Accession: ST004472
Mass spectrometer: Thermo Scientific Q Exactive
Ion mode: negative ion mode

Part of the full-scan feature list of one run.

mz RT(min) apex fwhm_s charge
140.986 7.96 6.4e5 6 -
168.066 7.96 4.2e5 11 -
115.003 7.96 4.1e5 16 -
74.024 7.96 1.2e5 7 -
96.970 7.97 2.0e5 51 -
158.040 7.97 1.7e5 15 1
183.060 7.97 1.3e5 16 -
257.819 7.97 1.4e5 4 -
162.842 7.97 1.4e5 6 -
412.110 7.97 1.1e5 9 -
94.965 7.98 2.5e5 8 -
159.905 7.98 1.6e5 10 -
164.839 7.98 1.2e5 7 -
325.107 7.98 1.2e5 7 -
191.082 7.99 7.6e5 6 1
411.107 7.99 5.2e5 10 -
116.972 7.99 4.3e5 43 -
114.031 7.99 2.8e5 16 -
261.088 7.99 1.7e5 8 -
118.969 7.99 1.5e5 43 -
220.971 7.99 1.2e5 10 -
255.822 7.99 1.5e5 5 -
141.980 8.00 2.0e5 8 -
99.009 8.00 1.5e5 8 -
118.041 8.00 1.5e5 31 -
130.996 8.00 2.4e5 22 -
195.010 8.00 2.1e5 13 -
319.139 8.00 1.7e5 11 -
235.072 8.01 6.8e5 6 1
193.013 8.01 6.0e5 14 -
115.040 8.01 5.4e5 90 1
128.999 8.01 3.4e5 23 -
117.019 8.01 2.8e5 106 -
276.978 8.01 2.5e5 10 -
413.104 8.01 1.7e5 9 -
132.012 8.02 9.8e5 15 1
157.908 8.02 6.4e5 11 -
322.077 8.02 1.4e5 12 -
293.078 8.03 2.8e5 8 1
225.026 8.03 2.7e5 28 -
173.009 8.03 2.4e5 22 -
272.034 8.03 2.1e5 10 -
214.072 8.03 1.7e5 8 -
195.088 8.03 1.2e5 11 -
155.911 8.03 8.1e5 11 -
226.012 8.03 2.5e5 23 -
329.085 8.03 1.5e5 9 -
306.059 8.03 1.4e5 13 -
366.141 8.03 1.3e5 6 -
150.056 8.04 2.6e5 15 -
191.019 8.04 2.0e5 14 -
99.008 8.04 1.9e5 2 -
243.098 8.04 1.8e5 10 -
321.112 8.04 1.7e5 8 -
205.050 8.04 1.7e5 15 -
225.051 8.04 1.4e5 12 -
274.002 8.04 1.3e5 12 -
213.051 8.04 1.3e5 19 -
259.039 8.04 1.1e5 13 -
142.998 8.04 8.6e5 20 1
208.986 8.04 7.8e5 21 1
173.004 8.04 6.1e5 25 -
136.891 8.04 4.9e5 19 -
224.067 8.04 4.6e5 20 1
87.045 8.04 4.4e5 49 -
294.032 8.04 4.1e5 19 1
85.029 8.04 2.7e5 50 -
329.152 8.04 2.2e5 14 1
135.894 8.04 1.9e5 20 -
246.056 8.04 1.8e5 28 -
170.024 8.04 1.4e5 8 -
297.031 8.05 2.8e5 8 -
175.001 8.05 2.5e5 23 -
71.013 8.05 2.2e5 52 -
192.030 8.05 2.1e5 16 -
148.040 8.05 2.0e5 19 -
287.964 8.05 2.9e5 9 1
341.032 8.05 2.8e5 15 -
186.924 8.06 1.9e5 11 -
296.029 8.06 1.6e5 18 -
194.046 8.07 3.2e5 18 -
305.056 8.07 4.5e5 16 -
220.032 8.08 2.3e5 14 -
155.865 8.08 1.3e5 14 -
164.836 8.08 9.0e5 4 -
158.846 8.08 1.9e5 9 -
153.868 8.08 1.8e5 15 -
187.861 8.08 1.6e5 20 -
193.815 8.08 1.5e5 7 -
373.034 8.08 1.4e5 15 -
74.024 8.08 1.2e5 4 -
201.802 8.09 3.0e5 7 -
255.233 8.11 7.7e5 208 -
223.029 8.11 2.6e5 28 -
435.151 8.11 1.4e5 15 -
375.131 8.11 1.2e5 16 -
74.024 8.15 1.1e5 5 -
80.965 8.16 2.1e5 20 -
211.953 8.17 2.0e5 16 -
73.029 8.18 9.1e5 67 -
146.024 8.19 1.2e5 79 -
236.004 8.20 1.5e5 37 -
321.051 8.21 1.6e5 25 -
101.061 8.22 4.7e5 53 -
273.066 8.24 4.9e5 29 -
309.043 8.24 3.3e5 26 -
106.041 8.25 1.4e5 3 -
632.300 8.26 2.9e5 11 1
249.098 8.26 1.5e5 9 -
243.135 8.26 1.3e5 8 -
155.009 8.26 8.7e5 13 1
74.024 8.27 1.3e5 4 -
111.020 8.28 5.1e5 16 1
336.062 8.29 1.4e5 26 -
239.987 8.30 1.4e5 11 -
74.024 8.31 1.4e5 2 -
252.045 8.34 1.1e5 29 -
97.965 8.35 1.4e5 39 -
88.997 8.36 1.4e5 2 -
156.018 8.36 1.6e5 36 -
267.095 8.36 1.2e5 18 -
250.048 8.37 1.7e5 35 -
124.984 8.37 3.2e5 27 -
276.066 8.37 2.0e5 11 -
176.002 8.41 2.2e5 11 -
88.997 8.42 2.0e5 9 -
127.001 8.42 1.6e5 60 -
83.025 8.44 4.7e5 47 -
90.028 8.45 4.0e5 18 -
88.998 8.45 1.8e5 10 -
92.034 8.45 1.7e5 27 -
103.007 8.45 1.6e5 10 -
307.112 8.46 1.5e5 9 1
186.103 8.49 3.4e5 235 -
162.042 8.49 1.7e5 26 -
185.043 8.50 1.3e5 12 -
106.041 8.53 3.5e5 2 -
164.138 8.54 1.6e5 2 -
115.076 8.55 4.4e5 50 -
174.017 8.55 2.2e5 11 -
164.006 8.56 1.9e5 4 -
99.009 8.58 4.0e5 13 1
119.947 8.59 5.0e5 55 -
141.070 8.59 1.1e5 20 -
129.092 8.60 2.1e5 55 -
151.026 8.63 6.3e5 8 -
164.140 8.65 3.1e5 2 -
218.208 8.65 1.4e5 2 -
144.103 8.66 1.8e5 25 -
164.003 8.67 4.4e5 9 -
267.073 8.68 3.7e5 34 -
164.138 8.69 4.7e5 6 -
217.999 8.73 5.7e5 3 -
88.040 8.73 5.2e5 5 -
116.050 8.73 2.3e5 8 -
219.077 8.73 1.9e5 15 -
366.063 8.73 1.2e5 14 -
321.081 8.74 1.2e5 10 -
87.045 8.74 3.6e5 9 -
142.020 8.75 4.0e5 44 -
364.124 8.75 1.3e5 11 -
218.002 8.76 6.6e5 4 1
322.077 8.76 4.5e5 11 -
164.006 8.76 4.5e5 3 1
303.081 8.77 7.1e5 10 1
257.080 8.77 2.4e5 10 -
88.040 8.78 6.6e5 4 1
276.061 8.78 5.3e5 9 -
303.029 8.78 4.4e5 10 1
445.199 8.78 2.9e5 7 1
300.106 8.78 2.7e5 9 -
278.059 8.78 1.6e5 10 -
146.082 8.80 9.6e5 10 -
71.013 8.80 1.3e5 3 -
400.054 8.82 1.2e5 11 -
218.210 8.82 2.5e5 2 -
164.141 8.82 2.0e5 2 -
202.989 8.82 1.1e5 8 -
83.025 8.84 3.4e5 6 -
218.003 8.85 2.7e5 3 -
141.070 8.85 1.2e5 8 -
203.174 8.85 1.2e5 16 -
105.989 8.86 7.3e5 86 -
164.006 8.86 6.7e5 4 -
618.176 8.86 1.6e5 11 -
87.045 8.87 3.4e5 1 -
101.061 8.88 4.0e5 5 -
88.040 8.88 2.6e5 2 -
130.134 8.90 3.3e5 5 -
194.045 8.90 1.6e5 12 -
199.037 8.91 4.7e5 8 1
584.205 8.91 1.9e5 10 -
101.061 8.91 4.4e5 2 -
218.204 8.91 1.5e5 8 -
88.040 8.92 1.8e5 7 -
164.139 8.94 7.8e5 2 -
239.059 8.94 1.2e5 27 -
130.040 8.95 6.1e5 3 -
101.061 8.95 3.9e5 4 1
116.050 8.95 3.6e5 22 -
